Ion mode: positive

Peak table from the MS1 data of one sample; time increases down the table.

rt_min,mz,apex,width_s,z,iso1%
17.28,802.787,4.2e1,5,-,-
17.28,504.449,4.2e1,3,-,-
17.28,147.935,3.0e1,5,-,-
17.28,103.960,2.8e1,5,-,-
17.29,487.357,8.5e1,5,-,-
17.29,443.329,8.2e1,14,-,-
17.29,613.547,7.8e1,5,-,-
17.29,355.281,4.7e1,6,-,-
17.29,136.028,2.4e1,6,-,-
17.30,615.547,9.5e1,21,-,-
17.30,469.917,6.0e1,6,-,-
17.30,537.385,3.8e1,4,-,-
17.30,1024.225,3.7e1,3,-,-
17.30,129.989,3.5e1,8,-,-
17.31,601.537,9.5e1,16,-,-
17.31,655.659,4.2e1,4,-,-
17.31,401.941,2.9e1,4,-,-
17.32,338.339,5.8e1,4,-,-
17.32,599.537,5.5e1,3,-,-
17.33,522.502,9.7e1,9,-,-
17.33,695.645,5.9e1,5,-,-
17.34,572.515,7.4e1,10,-,-
17.34,573.508,6.7e1,3,-,-
17.34,726.682,5.4e1,3,-,-
17.34,519.448,4.1e1,4,-,-
17.34,504.448,3.9e1,5,-,-
17.34,741.869,2.8e1,6,-,-
17.35,566.885,8.5e1,22,-,-
17.35,129.991,4.5e1,9,-,-
17.36,362.927,8.4e1,13,-,-
17.36,496.478,7.6e1,5,-,-
17.36,482.454,5.7e1,3,-,-
17.36,480.446,4.8e1,3,-,-
17.37,146.983,4.8e1,6,-,-
17.38,515.409,3.6e1,6,-,-
17.38,629.566,9.2e1,7,-,-
17.38,563.521,8.8e1,4,-,-
17.38,670.612,8.7e1,4,-,-
17.38,494.465,5.9e1,13,-,-
17.38,709.596,4.4e1,3,-,-
